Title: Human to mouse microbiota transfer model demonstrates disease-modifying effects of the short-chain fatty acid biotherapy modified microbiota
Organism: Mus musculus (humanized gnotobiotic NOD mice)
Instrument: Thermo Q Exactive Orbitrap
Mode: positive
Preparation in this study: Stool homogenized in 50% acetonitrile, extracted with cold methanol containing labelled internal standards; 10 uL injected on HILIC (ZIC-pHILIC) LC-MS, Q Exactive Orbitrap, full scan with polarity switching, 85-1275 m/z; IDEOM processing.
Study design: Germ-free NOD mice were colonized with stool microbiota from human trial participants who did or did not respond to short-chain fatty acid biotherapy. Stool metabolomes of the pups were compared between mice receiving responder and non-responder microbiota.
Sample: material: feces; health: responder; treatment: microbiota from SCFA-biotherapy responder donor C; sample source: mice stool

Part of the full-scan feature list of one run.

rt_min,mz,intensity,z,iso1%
9.28,483.171,1.9e6,-,-
9.28,406.209,1.7e6,-,-
9.29,184.061,5.0e6,-,-
9.29,99.044,4.4e6,-,-
9.29,257.150,3.4e6,-,-
9.29,137.057,2.5e6,-,-
9.29,241.101,1.8e6,-,-
9.29,198.113,1.7e6,-,-
9.29,179.082,1.6e6,-,-
9.29,239.123,1.5e6,-,-
9.29,329.146,1.5e6,-,-
9.29,263.103,1.4e6,-,-
9.29,355.150,1.3e6,-,-
9.29,621.144,1.2e6,-,-
9.29,185.081,1.1e6,-,-
9.29,232.061,1.1e6,-,-
9.29,262.080,1.1e6,-,-
9.29,142.050,1.1e6,-,-
9.31,216.070,2.0e6,-,-
9.31,137.060,1.8e6,-,-
9.31,492.184,1.8e6,-,-
9.32,523.227,5.4e6,-,-
9.32,293.111,2.2e6,-,-
9.32,364.187,1.4e6,-,-
9.32,479.189,1.3e6,-,-
9.32,366.214,1.3e6,-,-
9.34,269.150,3.5e6,-,-
9.34,489.171,2.7e6,-,-
9.34,218.093,1.7e6,-,-
9.34,322.143,1.6e6,-,-
9.34,255.098,1.6e6,-,-
9.34,388.149,1.2e6,-,-
9.34,359.181,1.1e6,-,-
9.34,250.071,1.1e6,-,-
9.34,169.069,1.1e6,-,-
9.35,505.179,5.0e6,1,32
9.35,172.108,3.6e6,-,-
9.35,409.172,2.8e6,-,-
9.35,119.035,1.8e6,-,-
9.35,303.135,1.7e6,-,-
9.35,577.239,1.3e6,-,-
9.35,278.103,1.3e6,-,-
9.35,361.140,1.1e6,-,-
9.35,295.159,1.0e6,-,-
9.37,138.043,4.7e6,-,-
9.37,527.161,3.7e6,1,33
9.37,241.071,3.0e6,-,-
9.37,111.044,2.9e6,-,-
9.37,208.064,2.7e6,-,-
9.37,276.159,2.3e6,-,-
9.37,360.165,2.1e6,-,-
9.37,126.022,1.9e6,-,-
9.37,524.231,1.5e6,-,-
9.37,291.049,1.3e6,-,-
9.37,367.149,1.2e6,-,-
9.37,568.799,1.1e6,-,-
9.37,453.235,1.1e6,-,-
9.38,243.107,1.6e6,-,-
9.38,427.171,1.1e6,-,-
9.38,142.063,1.1e6,-,-
9.38,463.180,1.1e6,-,-
9.40,137.037,1.9e6,-,-
9.40,320.161,1.7e6,-,-
9.40,110.060,1.5e6,-,-
9.40,430.196,1.4e6,-,-
9.40,313.153,1.3e6,-,-
9.40,191.107,1.2e6,-,-
9.40,381.166,1.1e6,-,-
9.40,327.169,1.1e6,-,-
9.40,389.240,1.0e6,-,-
9.41,455.117,2.9e6,-,-
9.41,168.033,2.3e6,-,-
9.41,267.121,2.0e6,-,-
9.41,227.128,1.7e6,-,-
9.41,209.118,1.6e6,-,-
9.41,188.038,1.4e6,-,-
9.43,326.122,3.9e6,-,-
9.43,225.087,1.7e6,-,-
9.43,383.182,1.6e6,-,-
9.43,318.182,1.3e6,-,-
9.43,525.269,1.2e6,-,-
9.44,347.158,3.8e6,-,-
9.44,334.093,3.1e6,-,-
9.44,186.113,2.1e6,-,-
9.44,354.203,1.8e6,-,-
9.44,324.192,1.3e6,-,-
9.46,113.035,3.7e6,-,-
9.46,175.108,2.3e6,-,-
9.46,379.172,1.6e6,-,-
9.46,369.139,1.4e6,-,-
9.46,245.139,1.1e6,-,-
9.47,295.128,5.5e6,-,-
9.47,162.076,5.0e6,-,-
9.47,224.103,3.4e6,-,-
9.47,215.068,2.9e6,-,-
9.47,196.084,2.1e6,-,-
9.47,233.113,1.6e6,-,-
9.47,363.155,1.2e6,-,-
9.47,252.098,1.2e6,-,-
9.47,382.208,1.1e6,-,-
9.49,216.135,5.2e6,-,-
9.49,274.129,4.7e6,-,-
9.49,225.124,3.8e6,-,-
9.49,209.054,2.4e6,-,-
9.50,394.161,1.8e6,-,-
9.50,428.205,1.0e6,-,-
9.52,152.071,4.6e6,-,-
9.52,308.114,1.8e6,-,-
9.52,395.216,1.3e6,-,-
9.52,380.134,1.2e6,-,-
9.52,378.118,1.2e6,-,-
9.52,188.075,1.2e6,-,-
9.53,216.144,2.3e6,-,-
9.53,259.113,2.0e6,-,-
9.53,277.086,1.6e6,-,-
9.53,381.178,1.4e6,-,-
9.53,295.104,1.3e6,-,-
9.53,146.118,1.2e6,-,-
9.55,296.135,5.6e6,-,-
9.55,387.176,2.7e6,-,-
9.55,396.192,1.8e6,-,-
9.55,189.088,1.3e6,-,-
9.55,383.146,1.3e6,-,-
9.55,458.193,1.2e6,-,-
9.56,272.126,2.2e6,-,-
9.56,324.145,1.2e6,-,-
9.56,364.160,1.2e6,-,-
9.56,288.124,1.1e6,-,-
9.58,167.076,2.0e6,-,-
9.58,412.170,1.4e6,-,-
9.58,178.071,1.1e6,-,-
9.58,264.145,1.1e6,-,-
9.59,292.140,3.3e6,-,-
9.59,390.187,3.2e6,-,-
9.59,424.173,1.2e6,-,-
9.59,302.068,1.2e6,-,-
9.61,270.133,3.3e6,-,-
9.61,166.050,2.1e6,-,-
9.61,164.038,1.9e6,-,-
9.61,250.094,1.6e6,-,-
9.61,518.210,1.5e6,-,-
9.61,160.097,1.2e6,-,-
9.61,241.082,1.2e6,-,-
9.61,399.177,1.1e6,-,-
9.62,244.082,1.9e6,-,-
9.62,276.134,1.8e6,-,-
9.62,120.066,1.4e6,-,-
9.62,481.303,1.3e6,-,-
9.62,132.066,1.3e6,-,-
9.62,243.098,1.3e6,-,-
9.64,309.145,4.3e6,1,31
9.64,205.119,3.0e6,-,-
9.64,247.081,1.5e6,-,-
9.64,235.108,1.4e6,-,-
9.64,250.108,1.2e6,-,-
9.64,178.108,1.0e6,-,-
9.65,333.116,5.1e6,-,-
9.65,212.104,3.1e6,-,-
9.65,339.154,3.1e6,-,-
9.65,240.087,3.1e6,-,-
9.65,436.184,2.7e6,-,-
9.65,345.166,2.1e6,-,-
9.65,100.039,1.7e6,-,-
9.65,170.093,1.7e6,-,-
9.65,264.109,1.2e6,-,-
9.67,385.172,1.8e6,-,-
9.68,203.103,2.8e6,-,-
9.68,286.092,1.7e6,-,-
9.68,129.066,1.2e6,-,-
9.70,238.083,4.1e6,-,-
9.70,231.134,2.6e6,-,-
9.70,177.066,2.0e6,-,-
9.70,278.064,1.8e6,-,-
9.70,341.148,1.2e6,-,-
9.70,181.098,1.1e6,-,-
9.70,172.061,1.1e6,-,-
9.70,117.066,1.0e6,-,-
9.71,314.122,2.6e6,-,-
9.71,338.146,2.4e6,-,-
9.71,211.072,1.1e6,-,-
9.71,334.141,1.0e6,-,-
9.73,344.183,3.0e6,-,-
9.73,238.071,2.2e6,-,-
9.73,309.107,2.2e6,-,-
9.73,134.081,2.0e6,-,-
9.73,212.140,1.5e6,-,-
9.74,264.073,2.1e6,-,-
9.74,228.124,1.9e6,-,-
9.74,217.072,1.9e6,-,-
9.74,314.159,1.4e6,-,-
9.74,266.114,1.3e6,-,-
9.74,153.066,1.1e6,-,-
9.74,377.135,1.1e6,-,-
9.76,254.124,2.9e6,-,-
9.76,259.080,2.1e6,-,-
9.76,299.160,1.6e6,-,-
9.76,235.072,1.0e6,-,-
9.77,293.124,2.4e6,-,-
9.77,138.055,1.9e6,-,-
9.77,330.214,1.7e6,-,-
9.77,168.077,1.1e6,-,-
9.79,260.067,4.1e6,-,-
9.79,653.326,1.3e6,-,-
9.79,265.192,1.1e6,-,-
9.81,214.119,2.4e6,-,-
9.81,202.072,1.7e6,-,-
9.81,196.109,1.2e6,-,-
9.81,440.176,1.1e6,-,-
9.82,314.174,2.1e6,-,-
9.82,271.110,1.1e6,-,-
9.82,148.061,1.1e6,-,-
9.84,525.268,1.3e6,-,-
9.85,306.182,1.2e6,-,-
9.87,154.087,4.3e6,-,-
9.87,209.093,2.0e6,-,-
9.88,237.160,3.1e6,-,-
9.88,389.240,2.5e6,-,-
9.88,161.092,2.3e6,-,-
9.88,421.161,1.4e6,-,-
9.88,285.120,1.2e6,-,-
9.88,323.161,1.1e6,-,-
9.88,288.127,1.1e6,-,-
9.90,286.128,5.7e6,-,-
9.90,164.075,4.8e6,-,-
9.90,167.038,4.2e6,-,-
9.90,113.035,3.3e6,-,-
9.90,245.077,3.2e6,-,-
9.90,232.130,2.2e6,-,-
9.90,276.145,1.7e6,-,-
9.90,131.049,1.6e6,-,-
9.91,392.182,4.7e6,-,-
9.91,171.113,2.5e6,-,-
9.91,149.060,1.7e6,-,-
9.93,277.117,5.0e6,-,-
9.93,129.105,3.7e6,-,-
9.93,103.054,2.0e6,-,-
9.93,209.128,1.4e6,-,-
9.93,417.246,1.3e6,-,-
9.93,243.107,1.2e6,-,-
9.93,414.139,1.2e6,-,-
9.93,118.065,1.2e6,-,-
9.93,171.065,1.0e6,-,-
9.94,305.171,2.0e6,-,-
9.94,532.145,1.5e6,-,-
9.94,332.172,1.3e6,-,-
9.94,410.157,1.3e6,-,-
9.94,378.174,1.0e6,-,-
9.96,256.139,5.6e6,-,-
9.96,270.109,4.3e6,-,-
9.96,393.185,1.3e6,-,-
9.96,150.076,1.1e6,-,-
9.97,311.160,3.3e6,-,-
9.97,166.101,1.7e6,-,-
9.97,273.096,1.1e6,-,-
9.99,167.082,3.3e6,-,-
9.99,309.181,2.5e6,-,-
9.99,126.066,2.4e6,-,-
9.99,249.108,2.4e6,-,-
9.99,193.098,2.2e6,-,-
9.99,208.083,1.4e6,-,-
9.99,166.111,1.2e6,-,-
10.00,239.139,2.4e6,-,-
10.00,229.144,1.7e6,-,-
10.00,455.118,1.2e6,-,-
10.00,211.134,1.2e6,-,-
10.00,355.149,1.1e6,-,-
10.02,175.123,3.1e6,-,-
10.02,426.224,3.1e6,-,-
10.02,358.162,3.0e6,-,-
10.02,183.077,2.4e6,-,-
10.02,247.154,1.6e6,-,-
10.02,201.124,1.4e6,-,-
10.02,148.112,1.3e6,-,-
10.02,238.155,1.3e6,-,-
10.02,321.145,1.3e6,-,-
10.02,349.140,1.3e6,-,-
10.02,266.125,1.1e6,-,-
10.03,206.066,5.4e6,-,-
10.03,190.098,4.4e6,-,-
10.03,329.134,2.2e6,-,-
10.03,302.123,2.1e6,-,-
10.03,282.133,1.8e6,-,-
10.05,541.340,2.7e6,-,-
10.05,291.156,1.3e6,-,-
10.05,252.976,1.3e6,-,-
10.05,263.103,1.1e6,-,-
10.06,199.108,3.2e6,-,-
10.06,450.161,2.8e6,-,-
10.06,389.123,2.3e6,-,-
10.06,257.150,1.7e6,-,-
10.06,411.106,1.3e6,-,-
10.08,230.994,2.3e6,-,-
10.08,127.039,2.0e6,-,-
10.08,267.097,1.5e6,-,-
10.08,273.117,1.3e6,-,-
10.08,514.161,1.3e6,-,-
10.08,371.113,1.1e6,-,-
10.09,304.165,3.2e6,-,-
10.11,137.027,2.5e6,-,-
10.11,204.055,2.4e6,-,-
10.11,331.150,1.6e6,-,-
10.11,381.166,1.5e6,-,-
10.11,201.107,1.4e6,-,-
10.11,279.171,1.1e6,-,-
10.11,356.075,1.0e6,-,-
10.12,184.097,4.9e6,-,-
10.12,195.088,3.3e6,-,-
10.12,129.055,1.4e6,-,-
10.12,333.142,1.3e6,-,-
10.12,172.108,1.2e6,-,-
10.12,380.136,1.1e6,-,-
10.12,401.202,1.1e6,-,-
10.14,497.134,3.9e6,-,-
10.14,186.113,2.9e6,-,-
10.14,200.129,2.1e6,-,-
10.14,282.098,1.7e6,-,-
10.14,308.135,1.7e6,-,-
10.14,352.151,1.4e6,-,-
10.15,337.139,2.9e6,-,-
10.15,137.064,1.4e6,-,-
10.15,268.081,1.4e6,-,-
10.15,251.139,1.3e6,-,-
10.15,508.202,1.1e6,-,-
10.17,294.119,2.8e6,-,-
10.17,226.119,1.8e6,-,-
10.17,250.107,1.2e6,-,-
10.17,410.193,1.2e6,-,-
10.18,114.066,5.7e6,-,-
10.18,366.140,3.6e6,-,-
10.18,256.129,1.7e6,-,-
10.18,306.118,1.2e6,-,-
10.18,346.163,1.2e6,-,-
10.18,424.182,1.2e6,-,-
10.20,204.051,2.7e6,-,-
10.20,330.167,1.5e6,-,-
10.20,228.134,1.1e6,-,-
10.20,386.119,1.1e6,-,-
10.20,279.096,1.1e6,-,-
10.20,398.168,1.1e6,-,-
10.21,245.150,4.6e6,-,-
10.21,362.107,4.3e6,-,-
10.21,138.043,2.6e6,-,-
10.21,112.044,2.4e6,-,-
10.21,112.059,2.4e6,-,-
10.21,542.257,2.0e6,-,-
10.21,112.037,2.0e6,-,-
10.21,333.166,1.6e6,-,-
10.21,452.165,1.5e6,-,-
10.21,350.183,1.4e6,-,-
10.23,244.129,5.4e6,-,-
10.23,319.151,2.4e6,-,-
10.23,208.061,1.5e6,-,-
10.24,134.081,2.0e6,-,-
10.24,477.171,1.9e6,-,-
10.24,454.194,1.6e6,-,-
10.24,430.181,1.5e6,-,-
10.24,355.186,1.4e6,-,-
10.24,255.097,1.3e6,-,-
10.24,117.055,1.2e6,-,-
10.24,272.062,1.1e6,-,-
10.24,415.182,1.1e6,-,-
10.26,296.150,4.2e6,-,-
10.26,275.197,3.0e6,-,-
10.26,374.237,1.2e6,-,-
10.27,208.097,3.1e6,-,-
10.27,112.057,1.9e6,-,-
10.27,247.080,1.6e6,-,-
10.27,157.061,1.5e6,-,-
10.27,387.191,1.1e6,-,-
10.29,325.139,4.5e6,-,-
10.29,113.048,3.3e6,-,-
10.29,204.049,3.1e6,-,-
10.29,112.063,2.9e6,-,-
10.29,223.072,2.6e6,-,-
10.29,329.147,2.2e6,-,-
10.29,276.108,2.1e6,-,-
10.29,541.156,1.9e6,-,-
10.29,112.040,1.8e6,-,-
10.29,354.205,1.3e6,-,-
10.29,292.166,1.1e6,-,-
10.30,213.087,2.7e6,-,-
10.30,266.187,2.4e6,-,-
10.30,204.163,1.7e6,-,-
10.30,491.252,1.4e6,-,-
10.30,329.165,1.3e6,-,-
10.30,284.161,1.1e6,-,-
10.32,178.061,3.4e6,-,-
10.32,222.088,3.0e6,-,-
10.32,199.072,2.0e6,-,-
10.32,181.098,1.5e6,-,-
10.33,115.087,4.1e6,-,-
10.33,572.151,2.2e6,-,-
10.33,328.125,2.0e6,-,-
10.33,306.182,1.9e6,-,-
10.33,112.065,1.7e6,-,-
10.33,536.196,1.5e6,-,-
10.33,248.103,1.3e6,-,-
10.33,401.113,1.2e6,-,-
10.33,192.124,1.1e6,-,-
10.33,560.206,1.0e6,-,-
